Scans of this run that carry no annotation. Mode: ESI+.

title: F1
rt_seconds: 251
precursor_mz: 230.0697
productMz: [77.0399, 95.0469, 100.9913, 105.0336, 106.0376, 109.0624, 117.0012, 145.0173, 149.0600, 150.0641, 151.1115, 160.9908, 163.0260, 165.9903, 166.9969, 178.9998, 183.0556, 184.0059, 197.0118, 198.0153, 215.0212, 219.0189]
int: [104, 40, 40, 999, 73, 38, 37, 25, 463, 43, 22, 353, 41, 22, 23, 333, 24, 39, 335, 25, 221, 21]

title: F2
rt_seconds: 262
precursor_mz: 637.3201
productMz: [323.1452, 333.0590, 343.1636, 344.1725, 345.1747, 468.2486, 469.2563, 470.2610, 512.2393, 513.2383, 633.8343, 634.3381, 635.3107, 637.3213]
int: [29, 30, 378, 999, 216, 23, 176, 48, 131, 34, 44, 73, 21, 385]

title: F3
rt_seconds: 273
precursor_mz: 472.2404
productMz: [108.0436, 110.0699, 123.0419, 123.0807, 124.0771, 136.0760, 139.0046, 156.0763, 157.0798, 180.1015, 181.0828, 181.1054, 189.0443, 197.0792, 209.0760, 223.0935, 225.0694, 237.1091, 251.0889, 251.1185, 253.1054, 253.1448, 255.1206, 265.1393, 267.1181, 271.1143, 303.1685, 313.1644, 323.1371, 325.1561, 327.1347, 345.1427, 347.1579, 469.2340, 469.3093, 470.3180]
int: [51, 110, 122, 48, 45, 37, 52, 68, 52, 999, 123, 106, 42, 47, 93, 60, 36, 67, 69, 39, 74, 51, 50, 48, 111, 41, 116, 57, 41, 79, 41, 209, 143, 42, 170, 53]

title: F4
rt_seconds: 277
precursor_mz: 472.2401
productMz: [81.0700, 99.0430, 123.0413, 123.0790, 125.0934, 137.0581, 157.0157, 163.0720, 168.0657, 179.0656, 180.1012, 181.0811, 181.1041, 183.0615, 193.0815, 197.0770, 201.0524, 209.0754, 223.0958, 225.0790, 237.1073, 255.1214, 267.1162, 281.1346, 283.1148, 303.1669, 304.1700, 310.1680, 325.1600, 341.1516, 345.1400, 346.1441, 347.1567, 348.1568, 469.3100, 470.3064]
int: [102, 85, 247, 66, 72, 102, 80, 68, 63, 58, 999, 111, 184, 98, 97, 140, 81, 302, 84, 85, 70, 124, 108, 94, 58, 166, 110, 70, 74, 88, 325, 115, 203, 70, 75, 74]

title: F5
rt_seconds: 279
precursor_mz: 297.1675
productMz: [83.0878, 96.0803, 97.0626, 108.0792, 109.0633, 110.0602, 123.0804, 124.0747, 125.0822, 126.0898, 134.0959, 136.0741, 139.0062, 159.1178, 164.0688, 166.0839, 180.1002, 181.0789, 211.1204, 212.1267, 213.1320, 225.1362, 226.1394, 237.1065, 239.1496, 265.1292, 269.1259, 270.1326, 271.1427, 272.1434, 283.1428, 284.1444, 285.1572, 286.1600, 295.1133, 295.1545]
int: [62, 116, 54, 84, 103, 231, 79, 481, 153, 168, 60, 293, 61, 53, 292, 154, 106, 61, 485, 225, 62, 259, 101, 175, 64, 72, 243, 148, 248, 101, 218, 130, 999, 203, 58, 71]

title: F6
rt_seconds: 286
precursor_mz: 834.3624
productMz: [180.0997, 181.1026, 303.1661, 305.1826, 306.1849, 459.2179, 530.1899, 531.1946, 532.1879]
int: [999, 113, 71, 99, 28, 22, 196, 61, 24]

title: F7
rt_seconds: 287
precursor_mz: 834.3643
productMz: [180.0996, 181.1034, 305.1807, 530.1889, 531.1909]
int: [999, 101, 104, 201, 59]

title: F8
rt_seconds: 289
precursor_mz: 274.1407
productMz: [97.0637, 105.0333, 105.0698, 112.0753, 115.0530, 119.0476, 123.0426, 133.0632, 139.0059, 143.0471, 147.0422, 151.0974, 152.1057, 161.0572, 171.0411, 172.0481, 189.0517, 190.0560, 206.1158, 246.1466, 274.1404]
int: [28, 20, 58, 33, 226, 36, 198, 198, 23, 202, 209, 64, 88, 318, 178, 23, 999, 97, 27, 26, 195]

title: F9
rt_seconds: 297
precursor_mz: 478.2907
productMz: [123.0397, 197.0736, 251.1190, 255.1162, 295.1172, 380.3259, 381.3284, 382.3317, 398.3361, 399.3378, 478.2908]
int: [40, 34, 28, 21, 20, 999, 351, 41, 325, 98, 234]

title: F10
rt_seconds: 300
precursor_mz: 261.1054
productMz: [81.0655, 95.0844, 105.0313, 109.0647, 111.0416, 115.0063, 121.1007, 123.0786, 124.0802, 124.9886, 130.9979, 133.0186, 137.0576, 139.0043, 157.0138, 161.0913, 175.0259, 259.1068, 261.1054]
int: [55, 83, 77, 58, 60, 129, 82, 54, 73, 55, 60, 64, 97, 76, 101, 58, 65, 146, 999]

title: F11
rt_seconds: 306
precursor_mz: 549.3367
productMz: [123.0398, 123.0786, 137.0562, 181.0818, 261.1073, 299.1717, 300.1801, 301.1851, 302.1898, 309.1270, 309.1621, 311.1452, 313.1581, 422.2359, 423.2465, 424.2544, 425.2614, 426.2690, 427.2700, 547.3146, 549.3370]
int: [27, 20, 23, 25, 180, 583, 999, 267, 27, 68, 35, 44, 21, 22, 22, 213, 252, 147, 29, 37, 385]

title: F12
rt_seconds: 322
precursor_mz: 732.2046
productMz: [73.0310, 87.0445, 89.0616, 102.0679, 124.0833, 133.0887, 137.0596, 144.0791, 146.0962, 155.1001, 157.0198, 166.0935, 177.1158, 181.0850, 188.1076, 190.1243, 193.0482, 193.0858, 195.1019, 197.0815, 209.0837, 221.1414, 253.1076, 255.1245, 283.1242, 295.1568, 311.1497, 325.1672, 329.1609, 341.1649, 357.1576, 369.1933, 385.1933, 403.2020, 427.2352, 459.2293]
int: [171, 101, 467, 202, 257, 999, 141, 183, 155, 86, 75, 119, 410, 91, 85, 145, 79, 72, 140, 85, 159, 88, 79, 116, 84, 114, 76, 94, 141, 99, 78, 90, 99, 82, 88, 83]

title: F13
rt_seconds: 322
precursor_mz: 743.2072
productMz: [73.0303, 80.0559, 87.0470, 89.0616, 102.0693, 113.0621, 115.0756, 117.0932, 123.0433, 124.0826, 131.0726, 133.0883, 134.0919, 137.0597, 144.0802, 146.0972, 155.1022, 166.0934, 175.0989, 177.1161, 181.0925, 188.1077, 195.1010, 197.0838, 209.0831, 211.1016, 221.1408, 223.1001, 237.1168, 253.1098, 267.1272, 277.0989, 309.1807, 339.1424, 367.1782, 375.2069]
int: [118, 56, 95, 364, 112, 82, 54, 53, 95, 344, 64, 999, 72, 56, 82, 116, 130, 125, 84, 381, 48, 50, 52, 86, 53, 47, 102, 50, 65, 65, 49, 48, 47, 56, 48, 47]

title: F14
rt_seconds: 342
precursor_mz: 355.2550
productMz: [95.0830, 105.0672, 107.0832, 119.0832, 121.0977, 123.0774, 131.0823, 133.0979, 135.1139, 143.0818, 145.0983, 147.1129, 157.0970, 159.1137, 161.1283, 169.0964, 171.1127, 173.1297, 183.1119, 185.1288, 187.1440, 199.1434, 209.0732, 209.1276, 211.1434, 213.1574, 227.1744, 239.1756, 245.1468, 247.1627, 254.1981, 255.2044, 259.1621, 261.1774, 273.1787, 355.2553]
int: [99, 235, 287, 364, 111, 91, 166, 245, 117, 94, 336, 214, 178, 359, 183, 108, 135, 182, 117, 221, 127, 333, 96, 100, 146, 303, 131, 161, 124, 141, 203, 98, 121, 150, 130, 999]

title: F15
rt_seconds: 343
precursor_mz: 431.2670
productMz: [81.0689, 97.0629, 99.0401, 101.0562, 115.0700, 123.0374, 123.0782, 131.0841, 137.0543, 137.0948, 153.0493, 157.0169, 159.1133, 165.0471, 173.0749, 179.0667, 180.0964, 198.0764, 200.0854, 209.0731, 213.0398, 225.0703, 227.1238, 230.0206, 237.1012, 255.1123, 355.2566, 411.2066, 429.2607, 431.2668]
int: [33, 57, 41, 30, 31, 123, 117, 29, 60, 33, 36, 34, 38, 60, 43, 37, 29, 38, 33, 48, 29, 30, 42, 38, 34, 41, 45, 30, 49, 999]

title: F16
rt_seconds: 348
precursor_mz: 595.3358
productMz: [124.0734, 180.0982, 181.1012, 303.1645, 304.1665, 305.1778, 345.1737, 470.2552, 471.2572]
int: [28, 999, 106, 300, 62, 36, 30, 68, 23]

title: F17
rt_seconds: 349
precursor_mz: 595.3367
productMz: [124.0735, 180.0983, 181.1013, 303.1645, 304.1685, 305.1801, 343.1604, 345.1745, 470.2550]
int: [58, 999, 103, 309, 67, 29, 29, 39, 60]

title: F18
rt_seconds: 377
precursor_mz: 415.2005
productMz: [85.0591, 91.0529, 95.0834, 101.0583, 107.0840, 108.0875, 111.0774, 117.0676, 119.0831, 120.0868, 121.0990, 123.0418, 123.0762, 133.0631, 135.0775, 137.0556, 137.0938, 139.0059, 139.0721, 145.0979, 149.0938, 153.0191, 173.0739, 179.1006, 181.0782, 197.0725, 201.0679, 207.0948, 209.0733, 217.1133, 223.0891, 225.0712, 251.1857, 255.1138, 283.1082, 413.2583]
int: [41, 68, 39, 40, 137, 42, 47, 66, 999, 59, 99, 71, 106, 39, 214, 114, 63, 78, 46, 49, 44, 59, 51, 70, 44, 39, 38, 85, 165, 39, 75, 52, 38, 98, 66, 122]

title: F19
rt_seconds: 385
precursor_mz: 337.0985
productMz: [101.0552, 119.0853, 123.0417, 123.0793, 125.0561, 137.0931, 139.0045, 151.0714, 169.0968, 171.1136, 175.0235, 175.1062, 179.1037, 189.1257, 193.0359, 193.0812, 203.0992, 209.0766, 215.0656, 249.1465, 275.1581, 277.1370, 277.1774, 279.1156, 279.1493, 335.1844, 337.0983]
int: [38, 70, 52, 55, 38, 81, 47, 48, 38, 53, 61, 60, 53, 45, 43, 58, 41, 71, 42, 54, 38, 128, 47, 57, 67, 84, 999]

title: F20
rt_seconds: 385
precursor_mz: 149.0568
productMz: [77.0377, 78.0427, 91.0520, 95.0475, 105.0320, 106.0385, 107.0497, 149.0571]
int: [187, 56, 55, 146, 999, 94, 62, 237]

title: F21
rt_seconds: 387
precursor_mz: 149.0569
productMz: [77.0378, 81.0321, 95.0476, 105.0319, 106.0352, 149.0561]
int: [298, 25, 173, 999, 95, 139]

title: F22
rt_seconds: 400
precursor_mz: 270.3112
productMz: [81.0692, 93.0698, 95.0826, 97.0642, 102.1259, 107.0843, 109.0631, 109.0983, 111.0425, 111.0765, 119.0827, 121.0965, 123.0403, 123.0772, 124.0781, 133.0638, 133.0985, 135.0781, 139.0711, 149.0918, 149.1270, 153.0208, 157.0137, 163.1069, 171.0318, 177.0895, 184.2027, 185.2129, 186.2185, 187.2211, 189.1217, 193.0556, 211.0920, 270.3109]
int: [8, 7, 8, 14, 35, 7, 11, 7, 8, 14, 11, 31, 7, 29, 7, 8, 11, 9, 12, 8, 12, 9, 9, 9, 13, 8, 35, 7, 302, 27, 7, 7, 13, 999]

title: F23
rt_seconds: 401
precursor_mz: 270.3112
productMz: [85.0995, 102.1257, 109.0663, 113.0594, 119.0839, 121.0993, 123.0798, 137.0928, 184.2047, 186.2189, 187.2219, 188.2293, 270.3110]
int: [17, 34, 7, 8, 9, 12, 17, 11, 36, 339, 40, 10, 999]

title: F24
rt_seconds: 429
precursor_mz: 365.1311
productMz: [101.0607, 105.0331, 105.0702, 111.0773, 113.0580, 119.0834, 121.0607, 123.0411, 123.0758, 125.0919, 129.0696, 133.1010, 137.0584, 149.0549, 157.0160, 163.0712, 165.0462, 169.0466, 171.0334, 175.0267, 179.0667, 181.0810, 191.0675, 191.1033, 193.0803, 195.0605, 195.0955, 209.0752, 221.1101, 243.0972, 291.1935, 305.1350, 307.1482, 309.1609, 363.2424, 365.1321]
int: [71, 47, 49, 86, 59, 51, 130, 48, 87, 66, 47, 93, 53, 88, 45, 82, 64, 45, 52, 73, 72, 47, 82, 55, 57, 59, 102, 71, 71, 63, 59, 53, 102, 68, 94, 999]

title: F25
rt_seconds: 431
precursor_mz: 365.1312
productMz: [95.0850, 111.0421, 111.0795, 121.0614, 123.0407, 123.0787, 123.1142, 125.0586, 135.1136, 137.0569, 137.0934, 145.0163, 147.0752, 149.0900, 149.1302, 157.0161, 161.1283, 163.0718, 169.0852, 179.0625, 181.0789, 185.0765, 193.0782, 195.1016, 209.0792, 235.0922, 235.1229, 237.1042, 277.1326, 279.1146, 285.1056, 307.1453, 309.1609, 363.1759, 363.2024, 365.1297]
int: [51, 54, 102, 58, 69, 111, 55, 65, 92, 58, 102, 55, 49, 46, 47, 61, 46, 76, 55, 104, 53, 47, 86, 56, 103, 54, 57, 89, 69, 52, 49, 62, 50, 71, 68, 999]

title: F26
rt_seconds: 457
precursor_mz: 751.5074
productMz: [107.0849, 123.0408, 123.0784, 137.0570, 157.0132, 181.0800, 193.0827, 195.0971, 197.0758, 207.0940, 209.0777, 211.0918, 235.1283, 237.1073, 253.1394, 255.1227, 265.1016, 271.1122, 283.1131, 295.1522, 325.1591, 329.1514, 341.1559, 349.1584, 353.1596, 369.1505, 369.1830, 385.1830, 399.1965, 401.1666, 403.1891, 415.1883, 432.1853, 461.2294, 749.4244, 751.5087]
int: [9, 41, 23, 31, 13, 21, 12, 13, 29, 13, 31, 17, 9, 25, 13, 14, 11, 10, 12, 12, 11, 10, 10, 10, 13, 9, 11, 10, 12, 9, 16, 12, 10, 11, 11, 999]

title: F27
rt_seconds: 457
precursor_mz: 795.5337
productMz: [123.0409, 123.0779, 137.0566, 139.0706, 153.0507, 179.0659, 181.0828, 193.0807, 195.0984, 197.0785, 209.0749, 211.0932, 221.1147, 231.0518, 237.1046, 253.0985, 263.1209, 267.1202, 279.1529, 285.1279, 295.1483, 325.1627, 335.1814, 339.1424, 367.1690, 385.1744, 397.1770, 409.1799, 415.1853, 427.2259, 431.1843, 459.2121, 473.2378, 792.4150, 793.3876, 795.5345]
int: [33, 18, 25, 11, 11, 19, 24, 12, 25, 28, 24, 12, 12, 10, 10, 10, 11, 13, 13, 17, 18, 16, 11, 12, 13, 13, 10, 14, 16, 11, 10, 15, 12, 10, 12, 999]

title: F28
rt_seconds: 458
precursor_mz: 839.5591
productMz: [115.0737, 123.0403, 123.0787, 137.0564, 181.0830, 195.0956, 197.0756, 209.0769, 223.0930, 237.1061, 239.1224, 249.1104, 251.1224, 253.0987, 253.1323, 255.1216, 267.1171, 269.1357, 279.1537, 295.1479, 307.1508, 309.1754, 311.1480, 341.1505, 343.1703, 369.1848, 381.1924, 393.1513, 403.1890, 407.1978, 425.2104, 427.2337, 445.2396, 451.2006, 483.2601, 839.5593]
int: [14, 34, 27, 23, 25, 14, 47, 21, 14, 37, 12, 14, 19, 24, 12, 26, 15, 11, 11, 15, 13, 11, 19, 16, 11, 12, 13, 10, 17, 11, 11, 15, 11, 11, 10, 999]

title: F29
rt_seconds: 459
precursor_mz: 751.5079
productMz: [97.0643, 99.0424, 101.0582, 109.0634, 123.0410, 123.0782, 137.0563, 157.0860, 179.1032, 181.0801, 193.0797, 195.0968, 197.0753, 207.0993, 209.0762, 211.0921, 223.0905, 237.1087, 253.1013, 255.1170, 267.1163, 269.1332, 271.1143, 293.1333, 295.1476, 307.1472, 325.1558, 341.1551, 371.1648, 385.1750, 403.1913, 415.1842, 427.1819, 443.2206, 749.3782, 751.5085]
int: [12, 8, 8, 7, 22, 16, 11, 6, 8, 14, 9, 11, 12, 8, 9, 13, 9, 8, 8, 14, 9, 7, 10, 7, 12, 7, 7, 10, 8, 10, 9, 7, 7, 11, 11, 999]

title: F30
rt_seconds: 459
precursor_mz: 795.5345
productMz: [97.0634, 99.0444, 123.0394, 123.0775, 137.0554, 157.0853, 179.1033, 181.0809, 193.0794, 197.0779, 209.0747, 223.0908, 237.1083, 239.0887, 253.1069, 253.1411, 255.1189, 265.1018, 267.1157, 269.1306, 271.1123, 277.1324, 295.1482, 329.1501, 341.1534, 381.1852, 385.1849, 399.1870, 403.1904, 415.1863, 419.1875, 439.1856, 441.2048, 461.2223, 793.4027, 795.5343]
int: [14, 12, 19, 15, 24, 7, 9, 18, 8, 14, 17, 13, 14, 9, 11, 10, 9, 8, 9, 12, 9, 8, 9, 7, 8, 10, 10, 9, 14, 8, 10, 8, 10, 10, 8, 999]

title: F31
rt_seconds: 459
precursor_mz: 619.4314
productMz: [123.0395, 123.0789, 137.0541, 165.0493, 181.0823, 193.0845, 195.0945, 209.0748, 239.0856, 255.1137, 269.1334, 269.9335, 271.1107, 311.1442, 329.1486, 331.9548, 341.1532, 351.9552, 353.9519, 393.9657, 413.9707, 415.9683, 455.9825, 457.9783, 475.9877, 477.9829, 539.9990, 540.9958, 558.0107, 617.4258, 619.4312]
int: [18, 7, 10, 7, 7, 5, 5, 9, 6, 5, 7, 5, 9, 6, 11, 10, 6, 8, 6, 13, 7, 12, 19, 6, 13, 32, 70, 8, 34, 5, 999]

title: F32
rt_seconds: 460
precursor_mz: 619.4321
productMz: [99.0420, 123.0410, 123.0791, 137.0569, 137.0935, 177.0844, 179.0674, 181.0810, 195.0950, 197.0777, 209.0752, 237.1045, 239.1217, 255.1142, 267.1171, 269.9353, 287.9494, 289.9442, 295.1500, 305.1682, 309.9466, 313.1621, 323.1487, 329.1516, 331.9547, 351.9555, 393.9663, 413.9725, 415.9632, 455.9799, 475.9875, 477.9856, 540.0002, 541.0011, 558.0091, 619.4321]
int: [5, 16, 10, 15, 7, 5, 6, 10, 7, 10, 11, 7, 5, 7, 6, 6, 6, 5, 6, 5, 6, 6, 6, 12, 9, 5, 21, 14, 11, 20, 20, 35, 79, 8, 24, 999]

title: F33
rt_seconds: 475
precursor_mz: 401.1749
productMz: [71.0506, 95.0855, 99.0423, 101.0578, 109.0628, 110.0709, 111.0075, 113.0571, 121.0619, 121.1001, 123.0416, 123.0798, 129.0165, 137.0558, 137.0942, 138.9993, 139.0723, 139.1124, 157.0107, 165.0530, 165.0880, 166.0575, 169.0872, 179.0671, 179.1020, 181.0807, 183.0611, 185.0785, 195.1004, 197.0741, 209.0764, 211.0908, 255.1176, 267.1154, 311.2852, 399.3050]
int: [29, 57, 47, 55, 42, 37, 36, 50, 38, 61, 135, 202, 168, 30, 67, 75, 44, 29, 41, 60, 29, 31, 39, 36, 45, 76, 33, 124, 55, 73, 55, 83, 80, 37, 53, 999]

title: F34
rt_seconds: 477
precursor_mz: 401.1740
productMz: [95.0835, 97.0646, 99.0784, 107.0841, 109.0621, 109.0989, 119.0864, 121.0606, 123.0405, 123.0801, 125.0607, 125.0941, 135.0774, 137.0597, 137.0959, 138.0629, 139.0718, 149.0966, 149.1272, 151.0736, 155.0662, 168.0702, 175.0251, 179.0662, 181.0833, 183.0673, 197.0777, 209.0825, 211.0921, 213.1236, 237.1134, 255.1178, 267.1193, 271.1107, 399.1918, 399.3051]
int: [84, 94, 43, 92, 63, 32, 52, 53, 117, 198, 44, 32, 41, 56, 32, 40, 48, 35, 31, 50, 45, 34, 50, 78, 78, 47, 133, 48, 49, 32, 47, 142, 33, 53, 63, 999]

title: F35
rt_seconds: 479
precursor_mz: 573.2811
productMz: [97.0643, 115.0751, 121.0638, 123.0405, 123.0790, 135.0772, 137.0553, 137.0942, 139.0748, 177.0884, 179.0678, 181.0823, 193.0840, 195.0986, 197.0766, 198.0823, 209.0757, 211.0921, 223.0906, 237.1061, 251.1208, 253.1013, 253.1356, 255.1160, 267.1179, 281.1327, 295.1486, 311.1435, 311.1829, 313.1559, 323.1416, 327.1434, 329.1530, 341.1551, 571.2635, 571.3044]
int: [376, 163, 167, 999, 215, 155, 481, 152, 183, 174, 170, 582, 193, 285, 302, 151, 412, 205, 347, 357, 165, 169, 159, 503, 205, 164, 290, 344, 212, 205, 208, 217, 684, 169, 195, 181]

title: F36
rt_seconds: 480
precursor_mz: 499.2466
productMz: [79.0544, 97.0637, 107.0846, 121.0620, 121.0998, 123.0411, 123.0791, 137.0569, 139.0749, 149.0939, 151.0732, 165.0499, 169.0812, 177.0879, 181.0818, 193.0808, 195.0966, 197.0754, 209.0742, 221.1128, 223.0934, 235.1259, 237.1075, 239.0870, 251.1230, 253.1017, 253.1385, 255.1188, 281.1320, 283.1125, 295.1464, 309.1632, 351.1754, 367.1700, 497.2340, 499.2461]
int: [125, 240, 201, 272, 163, 999, 231, 282, 126, 147, 153, 262, 128, 151, 651, 229, 336, 337, 295, 155, 170, 196, 408, 202, 247, 241, 231, 219, 148, 219, 202, 130, 136, 139, 224, 150]

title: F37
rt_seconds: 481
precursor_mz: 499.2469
productMz: [101.0582, 113.0573, 121.0621, 121.0995, 123.0402, 123.0784, 127.0757, 133.0990, 137.0575, 137.0959, 153.0512, 157.0143, 163.0732, 165.0512, 177.0870, 179.0645, 179.1027, 181.0798, 193.0796, 195.0977, 197.0739, 209.0773, 223.0912, 235.1304, 237.1075, 251.0899, 251.1243, 253.1003, 253.1371, 255.1189, 267.1158, 271.1148, 295.1496, 311.1389, 497.2640, 499.2499]
int: [168, 179, 181, 182, 999, 443, 179, 195, 348, 179, 231, 167, 224, 166, 299, 286, 216, 407, 373, 470, 290, 248, 234, 213, 657, 166, 454, 311, 253, 227, 193, 195, 486, 205, 275, 197]

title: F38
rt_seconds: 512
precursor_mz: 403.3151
productMz: [95.0855, 97.0645, 109.0656, 109.1019, 111.0423, 113.0594, 115.0734, 123.0402, 123.0805, 137.0558, 137.0962, 139.0738, 141.0877, 151.1084, 153.0504, 161.0979, 163.0745, 167.1067, 179.0663, 181.0848, 183.0602, 185.1278, 193.0823, 193.1160, 195.0993, 197.0781, 225.0740, 255.1184, 256.1269, 271.1123, 312.2934, 329.1520, 347.2566, 401.2235, 401.2983, 403.3154]
int: [53, 74, 36, 48, 42, 89, 59, 206, 175, 84, 46, 76, 38, 34, 37, 42, 36, 37, 40, 66, 97, 50, 45, 51, 58, 113, 35, 184, 51, 70, 37, 49, 34, 55, 78, 999]

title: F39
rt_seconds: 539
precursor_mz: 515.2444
productMz: [121.0624, 123.0413, 123.0810, 137.0575, 149.0941, 177.0886, 179.0678, 179.1058, 181.0837, 183.0619, 193.0829, 193.1201, 195.0974, 197.0781, 197.1152, 207.0970, 209.0766, 211.0905, 223.0942, 235.1280, 237.1085, 239.0867, 239.1245, 253.1037, 253.1417, 255.1192, 256.2604, 267.1211, 269.1363, 271.1143, 307.1494, 309.1651, 311.1435, 325.1590, 385.1790, 513.2728]
int: [183, 999, 331, 318, 117, 207, 187, 293, 516, 195, 178, 127, 236, 367, 117, 155, 315, 169, 153, 157, 331, 118, 164, 195, 138, 282, 191, 180, 175, 343, 120, 123, 145, 163, 138, 180]

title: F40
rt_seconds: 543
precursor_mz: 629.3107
productMz: [97.0652, 121.0621, 123.0413, 123.0800, 137.0572, 179.1033, 181.0841, 193.0819, 195.0987, 197.0786, 209.0775, 211.0916, 223.0953, 237.1076, 239.0860, 253.1009, 255.1206, 267.1223, 295.1134, 295.1504, 307.1509, 311.1462, 313.1627, 323.1460, 325.1628, 327.1425, 329.1566, 339.1388, 341.1599, 357.1452, 369.1870, 383.1649, 383.2044, 385.1807, 627.3075, 629.3070]
int: [203, 189, 999, 214, 680, 386, 491, 241, 607, 422, 422, 244, 223, 477, 195, 196, 663, 222, 193, 359, 185, 334, 267, 548, 272, 275, 510, 189, 204, 196, 217, 208, 256, 238, 274, 221]

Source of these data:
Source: Homo sapiens
Instrument: maXis
Preparation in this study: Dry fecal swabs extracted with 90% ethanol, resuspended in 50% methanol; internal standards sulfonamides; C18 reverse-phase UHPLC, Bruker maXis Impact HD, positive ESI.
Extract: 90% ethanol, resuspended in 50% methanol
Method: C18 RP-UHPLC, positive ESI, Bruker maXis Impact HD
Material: feces (swab extract)
Study: feeding study
